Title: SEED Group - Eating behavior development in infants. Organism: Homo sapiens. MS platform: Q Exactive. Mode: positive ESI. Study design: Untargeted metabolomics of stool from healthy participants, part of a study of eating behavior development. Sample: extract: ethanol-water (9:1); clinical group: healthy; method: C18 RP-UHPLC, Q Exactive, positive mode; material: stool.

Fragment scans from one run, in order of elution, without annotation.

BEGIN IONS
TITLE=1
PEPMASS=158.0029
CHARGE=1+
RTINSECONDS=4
55.9349 5
78.9972 10
97.0076 40
106.9919 49
125.0025 100
128.9507 6
146.9613 3
END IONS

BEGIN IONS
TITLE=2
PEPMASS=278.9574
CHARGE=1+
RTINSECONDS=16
62.9821 4
80.9477 6
90.9765 4
107.9666 5
140.0681 3
142.8692 27
142.9548 7
146.0191 2
148.9258 8
164.9302 3
170.9697 21
211.0011 6
220.9469 4
278.9575 100
END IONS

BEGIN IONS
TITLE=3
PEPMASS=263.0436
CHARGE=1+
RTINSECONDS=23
56.9653 9
121.9579 100
128.9532 7
139.9684 22
163.0279 12
190.9901 14
191.0226 14
196.9271 5
209.0333 7
214.9379 8
217.0056 29
235.0127 18
240.9171 7
258.9273 9
END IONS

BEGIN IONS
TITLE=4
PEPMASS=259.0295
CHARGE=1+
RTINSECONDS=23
84.9598 17
124.9576 24
131.0189 6
142.9682 14
168.9839 6
177.0244 11
186.9944 44
213.0097 100
231.0175 6
234.9513 34
235.9505 8
241.0192 7
255.0201 5
259.0297 29
END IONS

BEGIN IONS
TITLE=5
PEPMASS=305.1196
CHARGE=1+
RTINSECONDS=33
231.0840 27
232.0873 1
263.9052 2
305.1202 100
END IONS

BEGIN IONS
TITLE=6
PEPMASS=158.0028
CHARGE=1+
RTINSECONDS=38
55.9349 3
78.9972 9
97.0076 41
106.9920 49
125.0025 100
128.9507 4
END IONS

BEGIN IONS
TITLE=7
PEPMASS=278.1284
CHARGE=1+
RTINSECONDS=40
213.9228 4
236.9487 9
259.1151 100
260.1184 27
278.1295 19
END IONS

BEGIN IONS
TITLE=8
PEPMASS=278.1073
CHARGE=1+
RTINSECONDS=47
123.0232 10
163.0282 24
189.0437 12
193.0645 13
207.0574 20
213.9228 18
219.0801 11
219.1092 19
233.0700 24
236.9489 53
251.0800 14
259.1150 100
260.1184 27
278.1115 70
END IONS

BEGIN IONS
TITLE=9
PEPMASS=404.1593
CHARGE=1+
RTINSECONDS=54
133.0173 7
151.0282 4
177.0435 20
195.0539 4
203.0587 6
221.0697 17
233.0701 3
247.0849 9
265.0964 5
291.0747 100
292.0780 5
END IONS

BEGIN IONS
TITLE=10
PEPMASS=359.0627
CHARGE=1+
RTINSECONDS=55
114.0917 3
154.9626 3
198.9888 9
225.0046 3
243.0145 11
269.0307 19
313.0564 100
314.0608 4
336.9135 4
END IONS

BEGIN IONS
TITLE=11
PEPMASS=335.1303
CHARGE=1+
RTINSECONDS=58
89.0596 3
90.9763 4
259.1139 6
261.1312 7
294.9183 27
312.9278 5
317.1205 100
317.9326 4
318.1251 8
335.1304 54
END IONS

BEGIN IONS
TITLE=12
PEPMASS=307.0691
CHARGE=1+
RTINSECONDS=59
56.9652 4
119.0016 7
145.0174 5
163.0278 25
181.0388 5
189.0431 15
207.0540 33
232.9641 5
233.0696 100
250.9752 3
251.0801 63
274.0977 6
279.0750 5
307.0700 15
END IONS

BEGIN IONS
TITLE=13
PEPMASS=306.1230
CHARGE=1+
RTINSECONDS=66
215.0896 4
217.1049 15
231.0840 5
232.9649 3
233.0698 4
273.0941 100
274.0974 20
306.1228 13
END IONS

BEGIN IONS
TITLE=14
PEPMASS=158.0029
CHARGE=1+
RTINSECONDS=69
55.9349 5
78.9972 7
84.9597 4
97.0076 40
106.9919 42
112.1121 3
125.0025 100
128.9507 7
135.9454 3
146.9614 4
END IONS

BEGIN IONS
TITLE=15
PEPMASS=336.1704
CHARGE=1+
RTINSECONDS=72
89.0594 3
233.0702 2
271.0143 2
290.8964 34
294.9177 24
295.9174 3
308.9072 32
312.9278 5
317.0838 2
317.1205 38
317.9349 3
318.1246 11
318.9041 2
336.1707 100
END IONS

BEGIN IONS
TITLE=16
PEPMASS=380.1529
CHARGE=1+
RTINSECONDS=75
127.0369 3
171.0633 7
177.0441 4
185.0789 8
215.0897 16
259.1152 55
261.1311 8
291.0752 31
315.1414 31
317.1573 35
332.1319 12
335.1012 4
352.8712 4
380.1533 100
END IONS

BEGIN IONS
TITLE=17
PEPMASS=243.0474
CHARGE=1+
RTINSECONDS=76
56.9652 4
84.9599 12
86.0966 5
112.0757 6
171.0264 100
171.0629 17
172.0298 3
203.9344 3
205.9306 3
212.9395 3
221.9250 4
243.0473 64
END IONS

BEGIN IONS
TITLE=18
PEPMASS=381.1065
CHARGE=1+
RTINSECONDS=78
133.0171 8
151.0282 5
163.0279 6
177.0435 30
195.0538 6
203.0591 10
207.0541 11
221.0695 21
233.0692 6
247.0850 12
259.1144 6
265.0958 6
291.0747 100
335.1008 23
END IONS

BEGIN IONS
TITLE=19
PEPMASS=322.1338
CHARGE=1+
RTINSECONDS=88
163.0279 4
207.0540 6
233.0700 6
251.0799 4
277.0950 8
303.1407 100
304.1441 25
322.1332 16
END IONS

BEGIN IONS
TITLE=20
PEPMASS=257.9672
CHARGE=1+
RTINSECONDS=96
84.9598 3
230.9299 5
234.9516 100
235.9513 5
248.9404 12
252.9622 7
257.9674 11
END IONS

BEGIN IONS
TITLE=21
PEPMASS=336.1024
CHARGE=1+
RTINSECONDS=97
133.0172 18
163.0278 28
177.0435 32
189.0433 16
207.0540 35
221.0698 26
233.0697 100
234.0732 15
247.0849 16
251.0800 53
252.0830 8
277.0949 24
290.8962 9
336.1053 57
END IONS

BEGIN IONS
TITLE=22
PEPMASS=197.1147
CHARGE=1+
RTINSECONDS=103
72.0819 4
84.9598 10
136.0757 4
139.0729 22
150.0913 4
156.9745 8
168.1020 5
170.1177 3
174.9850 100
175.9557 4
179.9902 5
197.1143 48
END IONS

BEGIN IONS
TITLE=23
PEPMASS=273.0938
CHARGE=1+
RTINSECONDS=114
84.9598 24
127.0388 8
158.9281 14
176.9382 16
186.9223 8
187.0578 52
204.9333 29
214.9177 13
222.9441 11
232.9281 92
250.9386 53
258.9087 6
260.9125 6
273.0942 100
END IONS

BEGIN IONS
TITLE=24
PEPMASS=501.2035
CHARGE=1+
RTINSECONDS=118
243.1214 4
287.1461 9
305.1563 8
331.1725 13
349.1836 66
350.1888 5
367.1134 6
393.2098 85
394.2137 8
395.1434 13
403.2289 5
439.1683 3
483.1839 8
501.2024 100
END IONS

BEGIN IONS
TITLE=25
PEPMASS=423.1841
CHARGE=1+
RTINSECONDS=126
79.0545 5
111.0417 7
127.0365 8
261.1280 6
303.1409 50
305.1565 100
317.1573 28
333.1528 6
359.1688 41
361.1449 8
361.1834 21
363.1643 5
376.1619 6
405.1753 5
END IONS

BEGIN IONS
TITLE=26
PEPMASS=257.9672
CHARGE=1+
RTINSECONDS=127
84.9598 4
230.9300 4
234.9516 100
235.9509 6
248.9402 11
252.9626 6
257.9674 13
END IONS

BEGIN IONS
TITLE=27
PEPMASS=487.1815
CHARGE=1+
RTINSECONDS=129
393.2097 100
394.2139 7
423.2205 14
428.8537 5
487.1839 16
END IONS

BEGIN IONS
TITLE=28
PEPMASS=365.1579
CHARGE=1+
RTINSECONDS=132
100.9908 1
119.0014 1
145.0174 1
163.0279 4
189.0433 5
207.0543 7
233.0697 11
251.0803 5
259.0854 2
277.0956 8
303.1108 1
306.1602 3
321.1220 7
365.1555 100
END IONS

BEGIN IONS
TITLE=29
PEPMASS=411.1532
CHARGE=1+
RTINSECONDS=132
163.0278 5
189.0433 5
207.0540 11
233.0696 19
251.0800 8
259.0849 3
277.0953 14
321.1219 12
365.1485 100
366.1519 6
END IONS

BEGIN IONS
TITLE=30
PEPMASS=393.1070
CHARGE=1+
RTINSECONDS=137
133.0172 7
149.0236 6
163.0277 15
177.0435 14
207.0539 6
221.0698 11
233.0696 13
247.0851 9
251.0797 7
265.0961 4
275.1107 4
335.1010 33
361.1471 18
393.1086 100
END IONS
